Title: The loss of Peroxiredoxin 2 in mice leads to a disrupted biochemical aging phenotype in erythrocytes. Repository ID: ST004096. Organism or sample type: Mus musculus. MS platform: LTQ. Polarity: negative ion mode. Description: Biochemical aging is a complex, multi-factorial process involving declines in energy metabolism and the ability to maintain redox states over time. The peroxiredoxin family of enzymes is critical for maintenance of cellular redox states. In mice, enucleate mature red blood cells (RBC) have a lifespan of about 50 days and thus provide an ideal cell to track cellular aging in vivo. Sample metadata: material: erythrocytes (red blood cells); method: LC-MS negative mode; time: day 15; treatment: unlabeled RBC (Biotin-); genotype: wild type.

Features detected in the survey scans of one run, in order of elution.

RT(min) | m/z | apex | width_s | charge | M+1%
5.04 | 464.3 | 1.3e3 | 3 | - | -
5.05 | 386.9 | 4.1e3 | 4 | - | -
5.05 | 360.3 | 2.0e3 | 3 | - | -
5.05 | 352.4 | 1.6e3 | 5 | - | -
5.05 | 444.5 | 1.5e3 | 10 | - | -
5.05 | 454.6 | 1.5e3 | 2 | - | -
5.05 | 759.3 | 1.4e3 | 6 | - | -
5.06 | 447.2 | 1.4e4 | 2 | 1 | 36
5.06 | 204.3 | 3.4e3 | 6 | - | -
5.06 | 420.3 | 2.6e3 | 3 | - | -
5.06 | 388.5 | 1.9e3 | 2 | - | -
5.06 | 580.3 | 1.8e3 | 4 | - | -
5.06 | 430.1 | 1.6e3 | 4 | - | -
5.07 | 298.4 | 8.4e3 | 3 | - | -
5.07 | 142.2 | 3.6e3 | 10 | - | -
5.07 | 446.6 | 2.3e3 | 5 | - | -
5.07 | 557.2 | 2.0e3 | 3 | - | -
5.07 | 576.3 | 1.9e3 | 6 | - | -
5.07 | 758.3 | 1.7e3 | 11 | - | -
5.07 | 808.4 | 1.5e3 | 4 | - | -
5.07 | 792.4 | 1.4e3 | 5 | - | -
5.07 | 563.4 | 1.4e3 | 5 | - | -
5.07 | 292.0 | 1.1e4 | 2 | - | -
5.07 | 311.3 | 1.1e4 | 4 | - | -
5.07 | 267.3 | 9.6e3 | 3 | - | -
5.07 | 330.3 | 8.9e3 | 4 | - | -
5.07 | 648.1 | 6.1e3 | 2 | 1 | 33
5.07 | 684.4 | 2.6e3 | 2 | - | -
5.07 | 544.3 | 2.2e3 | 2 | - | -
5.07 | 510.4 | 2.0e3 | 3 | - | -
5.07 | 600.2 | 1.8e3 | 4 | - | -
5.07 | 498.3 | 1.8e3 | 6 | - | -
5.07 | 714.3 | 1.5e3 | 5 | - | -
5.08 | 453.9 | 7.5e3 | 2 | - | -
5.08 | 400.2 | 6.5e3 | 4 | - | -
5.08 | 403.1 | 6.1e3 | 2 | - | -
5.08 | 328.4 | 5.4e3 | 16 | - | -
5.08 | 370.7 | 4.6e3 | 2 | - | -
5.08 | 240.2 | 4.2e3 | 3 | - | -
5.08 | 395.4 | 3.3e3 | 4 | - | -
5.08 | 376.3 | 2.7e3 | 5 | - | -
5.08 | 462.3 | 2.6e3 | 3 | - | -
5.08 | 380.0 | 2.2e3 | 3 | - | -
5.08 | 465.2 | 2.2e3 | 6 | - | -
5.08 | 436.7 | 1.8e3 | 3 | - | -
5.08 | 810.4 | 1.5e3 | 3 | - | -
5.08 | 472.2 | 1.3e3 | 3 | - | -
5.09 | 400.9 | 5.6e3 | 6 | - | -
5.09 | 794.0 | 3.8e3 | 4 | - | -
5.09 | 160.2 | 3.5e3 | 19 | - | -
5.09 | 274.3 | 3.5e3 | 6 | - | -
5.09 | 412.5 | 2.6e3 | 3 | - | -
5.09 | 314.4 | 2.5e3 | 9 | - | -
5.09 | 506.9 | 2.4e3 | 3 | - | -
5.09 | 499.3 | 2.1e3 | 5 | - | -
5.09 | 484.6 | 2.1e3 | 6 | - | -
5.09 | 866.0 | 1.9e3 | 3 | 1 | 41
5.09 | 529.0 | 1.8e3 | 3 | - | -
5.09 | 533.7 | 1.5e3 | 3 | - | -
5.09 | 471.1 | 1.5e3 | 3 | - | -
5.09 | 273.8 | 1.4e4 | 2 | - | -
5.09 | 266.4 | 1.1e4 | 2 | - | -
5.09 | 274.9 | 5.3e3 | 4 | - | -
5.09 | 628.4 | 2.2e3 | 1 | - | -
5.09 | 750.3 | 2.2e3 | 1 | 1 | 55
5.09 | 469.3 | 1.7e3 | 7 | - | -
5.09 | 807.5 | 1.6e3 | 7 | - | -
5.09 | 715.5 | 1.5e3 | 3 | 1 | 73
5.09 | 809.3 | 1.4e3 | 2 | - | -
5.10 | 316.3 | 1.5e4 | 4 | - | -
5.10 | 206.3 | 1.2e4 | 2 | - | -
5.10 | 344.2 | 8.4e3 | 2 | - | -
5.10 | 372.5 | 6.6e3 | 8 | - | -
5.10 | 286.4 | 3.9e3 | 4 | - | -
5.10 | 363.2 | 3.5e3 | 4 | - | -
5.10 | 348.4 | 2.9e3 | 7 | - | -
5.10 | 424.7 | 2.8e3 | 6 | - | -
5.10 | 370.4 | 2.5e3 | 2 | - | -
5.10 | 247.2 | 2.3e3 | 4 | - | -
5.10 | 508.4 | 2.3e3 | 3 | - | -
5.10 | 246.1 | 2.1e3 | 10 | - | -
5.10 | 446.2 | 2.0e3 | 2 | - | -
5.10 | 451.4 | 1.6e3 | 3 | - | -
5.10 | 466.1 | 1.3e3 | 3 | - | -
5.11 | 335.1 | 1.2e4 | 2 | - | -
5.11 | 327.2 | 8.5e3 | 5 | - | -
5.11 | 728.2 | 6.0e3 | 2 | 1 | 39
5.11 | 348.8 | 4.0e3 | 3 | - | -
5.11 | 432.4 | 2.8e3 | 6 | - | -
5.11 | 424.2 | 2.1e3 | 3 | - | -
5.11 | 698.3 | 2.0e3 | 3 | - | -
5.11 | 603.8 | 1.6e3 | 6 | - | -
5.11 | 791.5 | 1.6e3 | 6 | - | -
5.11 | 717.9 | 1.4e3 | 3 | - | -
5.11 | 479.2 | 1.4e3 | 5 | - | -
5.11 | 558.2 | 1.4e3 | 5 | - | -
5.12 | 361.0 | 6.0e3 | 2 | - | -
5.12 | 336.3 | 5.0e3 | 3 | - | -
5.12 | 300.5 | 4.4e3 | 2 | - | -
5.12 | 524.6 | 3.8e3 | 3 | - | -
